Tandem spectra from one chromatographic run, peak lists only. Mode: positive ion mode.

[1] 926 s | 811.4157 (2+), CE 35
BIG PEAKS [over 20%]:
680.085; 736.570; 737.516
MID-SIZE PEAKS [5 to 20%]:
665.769; 666.452; 680.988; 722.370; 723.089; 788.101; 793.509; 801.748; 1065.471; 1164.528; 1165.515; 1221.567; 1222.602
SMALL PEAKS [up to 5%]:
994.500; 1066.493

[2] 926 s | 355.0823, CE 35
BIG PEAKS [over 20%]:
225.035; 226.116
MID-SIZE PEAKS [5 to 20%]:
177.046; 207.981; 209.059; 278.993; 280.036
SMALL PEAKS [up to 5%]:
122.077; 130.131; 131.150; 178.192; 262.016; 267.166; 336.055; 337.106

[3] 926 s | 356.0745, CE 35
BIG PEAKS [over 20%]:
225.007; 225.983; 226.987
MID-SIZE PEAKS [5 to 20%]:
177.035; 210.049; 281.081
SMALL PEAKS [up to 5%]:
124.015; 178.117; 179.059; 207.870; 209.068; 279.151; 280.092; 336.998; 338.091

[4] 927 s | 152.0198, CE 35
BIG PEAKS [over 20%]:
131.126; 139.885
MID-SIZE PEAKS [5 to 20%]:
88.048; 107.147; 111.095; 123.963; 134.136; 135.107; 136.162; 142.953
SMALL PEAKS [up to 5%]:
62.964; 95.973; 106.133; 108.132; 122.028; 126.113; 128.895; 132.021

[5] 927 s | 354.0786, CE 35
BIG PEAKS [over 20%]:
225.007
MID-SIZE PEAKS [5 to 20%]:
177.151; 208.026; 279.005
SMALL PEAKS [up to 5%]:
122.051; 130.075; 336.116

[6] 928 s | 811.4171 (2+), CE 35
BIG PEAKS [over 20%]:
679.789; 680.476; 736.566; 737.506
MID-SIZE PEAKS [5 to 20%]:
666.065; 722.600; 788.116; 789.024; 793.155; 1065.412; 1164.539; 1165.534; 1221.536
SMALL PEAKS [up to 5%]:
727.688; 793.919; 801.720; 994.467; 1066.506

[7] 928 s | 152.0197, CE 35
BIG PEAKS [over 20%]:
88.005; 107.032; 111.103; 124.067; 134.122; 135.017; 136.084; 143.028
MID-SIZE PEAKS [5 to 20%]:
90.117; 96.069; 106.051; 108.035; 122.155; 133.013
SMALL PEAKS [up to 5%]:
92.130; 95.078; 109.066; 125.913

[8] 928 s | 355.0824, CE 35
BIG PEAKS [over 20%]:
225.061; 226.016
MID-SIZE PEAKS [5 to 20%]:
177.068; 207.924; 208.951; 279.003; 280.062
SMALL PEAKS [up to 5%]:
130.130; 131.141; 178.014; 261.985; 267.069; 336.260; 337.192

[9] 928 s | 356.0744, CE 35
BIG PEAKS [over 20%]:
225.042; 226.092; 227.029
MID-SIZE PEAKS [5 to 20%]:
177.156; 209.906; 281.016
SMALL PEAKS [up to 5%]:
124.111; 130.141; 178.087; 179.092; 207.919; 208.910; 263.196; 279.109; 280.018; 337.216; 338.236

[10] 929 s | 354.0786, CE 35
BIG PEAKS [over 20%]:
225.023
MID-SIZE PEAKS [5 to 20%]:
177.035; 208.005; 279.059
SMALL PEAKS [up to 5%]:
130.093; 261.084; 336.148

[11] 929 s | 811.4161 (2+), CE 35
BIG PEAKS [over 20%]:
680.104; 736.580; 788.104
MID-SIZE PEAKS [5 to 20%]:
665.893; 666.530; 681.126; 722.632; 737.514; 793.552; 801.749; 1065.550; 1164.629; 1165.658; 1221.602
SMALL PEAKS [up to 5%]:
727.601; 994.455; 1066.551; 1222.599

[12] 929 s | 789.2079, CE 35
BIG PEAKS [over 20%]:
303.251; 465.076; 627.248
MID-SIZE PEAKS [5 to 20%]:
429.267; 506.688; 508.212; 544.530; 565.452; 626.633; 754.991; 768.886; 770.465; 771.317
SMALL PEAKS [up to 5%]:
489.314; 566.207; 590.921; 608.089; 708.171

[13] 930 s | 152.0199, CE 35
BIG PEAKS [over 20%]:
88.072; 111.138; 124.134; 134.132; 139.941; 143.012
MID-SIZE PEAKS [5 to 20%]:
96.129; 106.013; 107.085; 108.058; 134.992; 136.164; 152.017
SMALL PEAKS [up to 5%]:
90.112; 114.117; 122.072; 125.147; 132.927

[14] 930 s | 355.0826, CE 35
BIG PEAKS [over 20%]:
225.075; 226.109
MID-SIZE PEAKS [5 to 20%]:
177.109; 178.130; 207.971; 209.031; 267.139; 279.087; 280.049
SMALL PEAKS [up to 5%]:
130.018; 131.088; 261.930; 309.939; 337.148; 338.202; 339.102

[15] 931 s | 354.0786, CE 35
BIG PEAKS [over 20%]:
224.989
MID-SIZE PEAKS [5 to 20%]:
177.172; 208.053; 279.108
SMALL PEAKS [up to 5%]:
130.134; 336.040

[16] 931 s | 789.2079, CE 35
BIG PEAKS [over 20%]:
303.060; 465.161; 627.010; 771.182
MID-SIZE PEAKS [5 to 20%]:
314.989; 337.317; 345.257; 426.960; 446.790; 507.144; 609.229; 611.167; 724.033; 770.080
SMALL PEAKS [up to 5%]:
447.463; 466.268; 606.037; 708.964

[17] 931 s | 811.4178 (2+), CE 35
BIG PEAKS [over 20%]:
680.092; 736.612
MID-SIZE PEAKS [5 to 20%]:
665.768; 666.551; 680.944; 722.711; 727.923; 737.585; 788.104; 793.310; 1065.441; 1164.510; 1165.500; 1221.526
SMALL PEAKS [up to 5%]:
788.989; 801.956; 1066.480; 1222.521

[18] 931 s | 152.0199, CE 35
BIG PEAKS [over 20%]:
88.084; 111.011; 134.001; 140.049; 142.969
MID-SIZE PEAKS [5 to 20%]:
107.115; 108.086; 123.968; 135.077; 136.088
SMALL PEAKS [up to 5%]:
91.983; 95.094; 109.125; 125.932; 129.139; 132.101; 132.897; 146.040

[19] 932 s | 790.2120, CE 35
BIG PEAKS [over 20%]:
304.149; 465.134; 466.032; 628.179; 771.716
MID-SIZE PEAKS [5 to 20%]:
270.081; 302.900; 305.227; 344.914; 445.239; 458.268; 545.180; 570.399; 573.301; 591.309; 610.131; 657.787; 699.271

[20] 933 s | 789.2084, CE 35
BIG PEAKS [over 20%]:
303.137; 464.954; 626.983; 770.362
MID-SIZE PEAKS [5 to 20%]:
344.969; 472.181; 659.259; 758.193
SMALL PEAKS [up to 5%]:
369.269; 386.971; 507.151; 561.136; 597.620; 670.197; 715.414; 722.471; 764.881; 771.146

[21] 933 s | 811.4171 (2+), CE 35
BIG PEAKS [over 20%]:
679.840; 680.585; 736.569
MID-SIZE PEAKS [5 to 20%]:
666.162; 722.682; 737.521; 787.862; 788.473; 793.453; 801.798; 994.468; 1065.511; 1164.569; 1165.613; 1221.621
SMALL PEAKS [up to 5%]:
1066.559; 1166.589; 1222.575

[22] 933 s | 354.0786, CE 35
BIG PEAKS [over 20%]:
225.022
MID-SIZE PEAKS [5 to 20%]:
177.005; 207.910; 279.125
SMALL PEAKS [up to 5%]:
130.096; 261.121; 336.137

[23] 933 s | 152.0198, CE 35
BIG PEAKS [over 20%]:
88.107; 111.090; 133.947; 139.898; 142.984
MID-SIZE PEAKS [5 to 20%]:
90.047; 96.003; 106.127; 108.019; 126.062; 129.086; 135.107; 136.176
SMALL PEAKS [up to 5%]:
81.066; 93.048; 138.015; 144.057; 144.976

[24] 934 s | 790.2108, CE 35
BIG PEAKS [over 20%]:
303.163; 447.119; 465.082; 466.231; 627.809; 744.840
MID-SIZE PEAKS [5 to 20%]:
325.076; 423.808; 489.482; 491.343; 591.053; 627.185; 649.022; 697.070; 700.260; 724.292; 755.474; 771.823

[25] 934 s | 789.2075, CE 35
BIG PEAKS [over 20%]:
303.049; 465.141; 626.926; 769.750; 770.696
MID-SIZE PEAKS [5 to 20%]:
723.528; 771.541
SMALL PEAKS [up to 5%]:
429.093; 457.425; 478.200; 496.188; 506.879; 609.247; 610.331; 611.788; 616.913; 624.571; 745.194

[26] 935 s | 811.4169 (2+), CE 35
BIG PEAKS [over 20%]:
679.824; 680.488; 736.614
MID-SIZE PEAKS [5 to 20%]:
666.068; 722.322; 723.121; 737.530; 787.864; 788.594; 801.713; 1065.537; 1164.525; 1165.554; 1221.577
SMALL PEAKS [up to 5%]:
666.978; 727.756; 793.207; 1222.581

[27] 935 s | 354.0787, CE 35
BIG PEAKS [over 20%]:
225.047
MID-SIZE PEAKS [5 to 20%]:
177.142; 208.026; 279.063
SMALL PEAKS [up to 5%]:
130.120; 336.009

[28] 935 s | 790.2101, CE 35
BIG PEAKS [over 20%]:
303.288; 304.042; 465.021; 466.069; 553.257; 555.944; 613.129; 627.243; 628.097; 728.201; 767.905; 771.556; 772.373; 779.767
MID-SIZE PEAKS [5 to 20%]:
461.243; 578.358; 607.135; 758.158

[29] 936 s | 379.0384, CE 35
BIG PEAKS [over 20%]:
310.106; 311.037
SMALL PEAKS [up to 5%]:
277.026; 332.939; 361.079

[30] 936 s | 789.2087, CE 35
BIG PEAKS [over 20%]:
303.143; 465.045; 627.086; 770.269
MID-SIZE PEAKS [5 to 20%]:
345.169; 626.475; 747.944; 766.535; 771.102
SMALL PEAKS [up to 5%]:
447.109; 496.396; 503.286; 597.109; 609.134; 612.431; 638.194; 753.421; 773.342

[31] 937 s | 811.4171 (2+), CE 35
BIG PEAKS [over 20%]:
680.064; 736.605
MID-SIZE PEAKS [5 to 20%]:
666.113; 680.997; 722.656; 737.567; 788.127; 793.239; 801.708; 1065.468; 1164.604; 1165.594; 1221.592; 1222.532
SMALL PEAKS [up to 5%]:
789.125; 793.915; 994.509; 1066.440

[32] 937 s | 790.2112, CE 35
BIG PEAKS [over 20%]:
302.972; 465.150; 466.168; 627.418; 628.180; 660.087; 717.115; 764.645; 771.319
MID-SIZE PEAKS [5 to 20%]:
303.758; 420.307; 459.312; 612.563; 639.374; 709.520; 716.474; 772.292; 773.486

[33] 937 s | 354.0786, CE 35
BIG PEAKS [over 20%]:
224.974
MID-SIZE PEAKS [5 to 20%]:
177.139; 207.888; 279.048
SMALL PEAKS [up to 5%]:
130.119; 336.142; 338.019

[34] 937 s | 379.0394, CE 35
BIG PEAKS [over 20%]:
310.122; 311.014
SMALL PEAKS [up to 5%]:
333.061; 361.100

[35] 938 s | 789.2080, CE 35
BIG PEAKS [over 20%]:
303.137; 465.029; 627.045; 770.268
MID-SIZE PEAKS [5 to 20%]:
609.177; 771.218
SMALL PEAKS [up to 5%]:
345.227; 446.899; 594.356; 597.242; 611.516; 612.249; 613.332; 638.291; 639.475; 706.569; 715.311; 753.093

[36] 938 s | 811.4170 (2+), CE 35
BIG PEAKS [over 20%]:
679.768; 680.492; 736.596; 737.499
MID-SIZE PEAKS [5 to 20%]:
666.040; 722.384; 723.111; 788.177; 793.596; 801.755; 1065.560; 1164.582; 1165.564; 1221.620
SMALL PEAKS [up to 5%]:
727.638; 789.091; 994.488; 1222.671

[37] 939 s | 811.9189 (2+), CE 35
BIG PEAKS [over 20%]:
680.272; 736.816; 737.515; 788.558
MID-SIZE PEAKS [5 to 20%]:
666.274; 666.969; 680.910; 681.527; 723.033; 794.074; 802.227; 1066.511; 1164.557; 1165.530; 1166.554; 1222.564
SMALL PEAKS [up to 5%]:
728.556; 1065.480

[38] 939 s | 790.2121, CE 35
BIG PEAKS [over 20%]:
465.041; 627.034; 628.065; 771.185; 772.319
MID-SIZE PEAKS [5 to 20%]:
303.174; 304.336; 466.089; 561.402; 615.430; 621.958; 629.380; 709.124; 715.024; 737.927; 745.202; 751.193; 753.295

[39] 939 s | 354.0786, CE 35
BIG PEAKS [over 20%]:
224.977
MID-SIZE PEAKS [5 to 20%]:
177.137; 207.954; 279.114
SMALL PEAKS [up to 5%]:
130.121; 261.156; 335.134; 335.992; 338.017

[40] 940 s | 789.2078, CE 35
BIG PEAKS [over 20%]:
465.127; 627.023; 770.216
MID-SIZE PEAKS [5 to 20%]:
303.140; 771.506
SMALL PEAKS [up to 5%]:
446.860; 540.263; 609.022; 612.092; 627.695; 629.997; 637.321; 638.319; 724.047; 732.051; 741.339; 745.396; 753.583

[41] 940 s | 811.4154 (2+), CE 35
BIG PEAKS [over 20%]:
680.059; 736.577
MID-SIZE PEAKS [5 to 20%]:
666.087; 681.021; 722.669; 737.560; 787.850; 788.521; 793.582; 801.777; 1065.499; 1164.560; 1165.561; 1221.602
SMALL PEAKS [up to 5%]:
727.693; 994.436; 1066.516; 1222.627

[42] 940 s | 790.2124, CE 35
BIG PEAKS [over 20%]:
465.122; 465.988; 627.072; 628.174; 771.325; 772.304
MID-SIZE PEAKS [5 to 20%]:
304.257; 597.389; 602.243; 657.442; 658.272; 715.459; 745.414; 767.825; 770.668
SMALL PEAKS [up to 5%]:
370.857; 502.026; 700.728

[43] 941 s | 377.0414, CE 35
BIG PEAKS [over 20%]:
308.045; 308.958
SMALL PEAKS [up to 5%]:
290.057; 333.092

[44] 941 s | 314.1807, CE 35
BIG PEAKS [over 20%]:
135.137; 152.162; 248.072; 271.899; 285.996; 296.031
MID-SIZE PEAKS [5 to 20%]:
206.138; 210.072; 211.148; 226.047; 257.231; 269.239; 270.081; 272.984; 278.251; 297.108; 297.963; 305.116

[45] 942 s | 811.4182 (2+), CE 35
BIG PEAKS [over 20%]:
680.076; 722.678; 736.324; 737.009; 788.156; 1164.506
MID-SIZE PEAKS [5 to 20%]:
665.745; 666.542; 680.990; 789.122; 793.198; 801.726; 1065.482; 1066.468; 1165.503; 1166.607; 1221.530; 1222.578

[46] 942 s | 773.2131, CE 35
BIG PEAKS [over 20%]:
611.045
MID-SIZE PEAKS [5 to 20%]:
287.119; 449.152
SMALL PEAKS [up to 5%]:
448.470; 491.036

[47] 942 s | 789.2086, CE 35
BIG PEAKS [over 20%]:
627.041; 770.337
MID-SIZE PEAKS [5 to 20%]:
303.098; 465.219; 709.755; 760.913; 769.735; 771.283
SMALL PEAKS [up to 5%]:
531.189; 536.761; 573.118; 597.161; 658.764; 659.474; 672.383; 709.008; 765.342; 776.694

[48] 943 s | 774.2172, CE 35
BIG PEAKS [over 20%]:
449.138; 611.107; 612.143
MID-SIZE PEAKS [5 to 20%]:
287.116; 288.289; 450.020
SMALL PEAKS [up to 5%]:
317.033; 463.388; 491.161; 508.668; 546.282; 557.152; 593.413; 620.846; 709.962; 738.016; 741.969; 756.254

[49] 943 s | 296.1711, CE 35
BIG PEAKS [over 20%]:
99.098; 222.037; 223.208; 250.066; 255.048; 277.996; 286.974
MID-SIZE PEAKS [5 to 20%]:
134.068; 237.206; 239.918; 251.225; 268.052; 272.970; 274.061; 278.950; 280.081; 284.356; 287.914

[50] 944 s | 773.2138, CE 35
BIG PEAKS [over 20%]:
449.104; 611.037
MID-SIZE PEAKS [5 to 20%]:
287.183
SMALL PEAKS [up to 5%]:
491.071; 593.291

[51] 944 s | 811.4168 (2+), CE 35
BIG PEAKS [over 20%]:
680.089; 736.325; 737.105; 1164.571
MID-SIZE PEAKS [5 to 20%]:
665.826; 666.573; 681.033; 722.677; 727.799; 787.917; 788.545; 793.713; 801.721; 1065.474; 1066.517; 1165.571; 1221.541; 1222.573

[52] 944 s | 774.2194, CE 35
BIG PEAKS [over 20%]:
611.057; 612.117
MID-SIZE PEAKS [5 to 20%]:
287.140; 449.088; 450.161; 593.232
SMALL PEAKS [up to 5%]:
288.160; 311.339; 384.228; 414.228; 490.790; 493.689; 545.340; 559.667; 709.373; 726.571; 755.110; 757.466

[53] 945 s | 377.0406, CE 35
BIG PEAKS [over 20%]:
307.972; 309.012
SMALL PEAKS [up to 5%]:
290.096; 332.945; 359.361

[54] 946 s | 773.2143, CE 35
BIG PEAKS [over 20%]:
449.052; 611.011
MID-SIZE PEAKS [5 to 20%]:
287.072
SMALL PEAKS [up to 5%]:
593.084

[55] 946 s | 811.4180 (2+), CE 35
BIG PEAKS [over 20%]:
679.778; 680.524; 736.569
MID-SIZE PEAKS [5 to 20%]:
666.063; 722.686; 727.907; 737.488; 787.884; 788.582; 793.183; 1065.475; 1164.567; 1165.563; 1221.656
SMALL PEAKS [up to 5%]:
794.088; 994.512; 1066.561; 1166.592

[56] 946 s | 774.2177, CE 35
BIG PEAKS [over 20%]:
611.009; 612.073
MID-SIZE PEAKS [5 to 20%]:
287.218; 288.121; 449.054; 450.129
SMALL PEAKS [up to 5%]:
345.273; 364.321; 479.206; 491.098; 582.196; 635.091; 683.139; 742.046; 751.311; 755.060; 756.162

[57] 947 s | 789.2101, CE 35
BIG PEAKS [over 20%]:
627.099; 770.357; 771.258
MID-SIZE PEAKS [5 to 20%]:
285.310; 302.971; 358.328; 460.860; 465.068; 494.181; 556.945; 585.609; 612.330; 637.004; 683.453; 692.468; 699.181; 708.155; 709.300

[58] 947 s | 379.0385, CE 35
BIG PEAKS [over 20%]:
309.991; 310.952
MID-SIZE PEAKS [5 to 20%]:
333.126
SMALL PEAKS [up to 5%]:
233.204

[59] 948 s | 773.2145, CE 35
BIG PEAKS [over 20%]:
449.076; 611.067
MID-SIZE PEAKS [5 to 20%]:
287.106
SMALL PEAKS [up to 5%]:
593.145

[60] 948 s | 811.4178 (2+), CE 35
BIG PEAKS [over 20%]:
679.885; 680.542; 736.621; 737.519; 788.160
MID-SIZE PEAKS [5 to 20%]:
666.099; 722.669; 793.165; 794.025; 801.742; 994.519; 1065.536; 1164.577; 1165.599; 1221.514
SMALL PEAKS [up to 5%]:
723.587; 1166.683; 1222.569

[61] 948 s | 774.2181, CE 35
BIG PEAKS [over 20%]:
449.029; 611.059; 612.072
MID-SIZE PEAKS [5 to 20%]:
287.157; 288.153; 450.138; 742.404; 755.387
SMALL PEAKS [up to 5%]:
491.225; 593.766; 617.477; 677.549; 691.952; 730.147; 735.301; 751.393; 756.278

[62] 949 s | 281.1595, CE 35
BIG PEAKS [over 20%]:
162.016; 265.031
MID-SIZE PEAKS [5 to 20%]:
120.135; 136.053; 249.080; 263.029; 266.115
SMALL PEAKS [up to 5%]:
165.011; 166.050; 208.955; 223.195; 235.011; 237.156; 240.024; 245.187; 250.200; 253.115; 266.992

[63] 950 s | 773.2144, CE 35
BIG PEAKS [over 20%]:
611.079
MID-SIZE PEAKS [5 to 20%]:
287.179; 449.189
SMALL PEAKS [up to 5%]:
759.710

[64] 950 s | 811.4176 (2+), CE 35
BIG PEAKS [over 20%]:
679.828; 680.585; 736.583
MID-SIZE PEAKS [5 to 20%]:
666.090; 722.594; 737.567; 788.081; 793.147; 801.769; 1065.445; 1164.493; 1165.525; 1221.546; 1222.556
SMALL PEAKS [up to 5%]:
727.957; 788.905; 994.496; 1066.533

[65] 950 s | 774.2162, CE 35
BIG PEAKS [over 20%]:
449.046; 611.089; 612.143
MID-SIZE PEAKS [5 to 20%]:
287.155; 288.212; 450.099
SMALL PEAKS [up to 5%]:
328.984; 409.252; 419.002; 431.997; 479.865; 492.293; 593.158; 658.962; 742.935; 754.351; 756.315; 762.118

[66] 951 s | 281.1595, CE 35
BIG PEAKS [over 20%]:
161.992; 265.069
MID-SIZE PEAKS [5 to 20%]:
120.096; 249.005; 263.153; 266.143
SMALL PEAKS [up to 5%]:
119.025; 165.118; 166.100; 209.042; 235.044; 237.131; 239.155; 240.033; 245.279; 250.143; 252.932; 273.288

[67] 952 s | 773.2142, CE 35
BIG PEAKS [over 20%]:
449.195; 611.075
MID-SIZE PEAKS [5 to 20%]:
287.014
SMALL PEAKS [up to 5%]:
329.037; 593.175; 741.403; 742.363; 755.353; 756.948

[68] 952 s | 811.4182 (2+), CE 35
BIG PEAKS [over 20%]:
680.097; 736.628
MID-SIZE PEAKS [5 to 20%]:
666.034; 681.049; 722.628; 737.562; 788.121; 789.080; 793.219; 801.705; 1065.540; 1164.599; 1165.604; 1221.595
SMALL PEAKS [up to 5%]:
727.743; 794.019; 1166.631; 1222.600

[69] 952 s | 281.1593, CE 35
BIG PEAKS [over 20%]:
265.046
MID-SIZE PEAKS [5 to 20%]:
120.117; 136.102; 162.078; 235.053; 249.150; 263.098; 266.128
SMALL PEAKS [up to 5%]:
128.152; 165.165; 166.055; 221.198; 237.093; 239.058; 239.997; 245.161; 253.148; 271.992

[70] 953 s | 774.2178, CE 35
BIG PEAKS [over 20%]:
610.979; 612.118
MID-SIZE PEAKS [5 to 20%]:
287.143; 449.115; 450.134; 753.631
SMALL PEAKS [up to 5%]:
432.108; 491.224; 559.892; 561.307; 642.104; 658.911; 683.181; 684.124; 692.337; 707.851; 730.761; 756.291

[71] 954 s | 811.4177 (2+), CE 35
BIG PEAKS [over 20%]:
679.880; 680.574; 736.607
MID-SIZE PEAKS [5 to 20%]:
666.055; 722.429; 723.091; 727.654; 737.584; 788.081; 793.178; 801.658; 1065.452; 1164.557; 1165.573; 1221.495
SMALL PEAKS [up to 5%]:
793.982; 994.505; 1222.421

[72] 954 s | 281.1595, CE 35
BIG PEAKS [over 20%]:
264.987
MID-SIZE PEAKS [5 to 20%]:
162.110; 248.980; 263.092; 266.049
SMALL PEAKS [up to 5%]:
118.972; 136.010; 166.171; 209.052; 221.118; 225.104; 234.943; 240.017; 245.215; 250.044; 259.992; 266.965; 273.263

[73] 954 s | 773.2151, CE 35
BIG PEAKS [over 20%]:
449.051; 611.004
MID-SIZE PEAKS [5 to 20%]:
287.134; 725.786; 736.464; 742.006; 748.944; 755.339; 756.674
SMALL PEAKS [up to 5%]:
283.321; 294.828; 539.456; 578.276; 593.078; 606.794; 624.438; 641.755; 751.037

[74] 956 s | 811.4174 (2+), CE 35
BIG PEAKS [over 20%]:
680.085; 736.584; 788.192
MID-SIZE PEAKS [5 to 20%]:
665.746; 666.544; 681.006; 722.708; 737.461; 789.039; 801.794; 1065.490; 1164.567; 1165.606; 1221.614
SMALL PEAKS [up to 5%]:
792.880; 793.630; 994.523; 1222.692

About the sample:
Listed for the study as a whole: Allium tuberosum, Allium fistulosum x Allium tuberosum, Allium fistulosum, blank sample
Mass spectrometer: LTQ-FT (Thermo Fisher Scientific)
Sample: organism: Allium tuberosum; tissue: leaf; cultivar: Kinumidori
Data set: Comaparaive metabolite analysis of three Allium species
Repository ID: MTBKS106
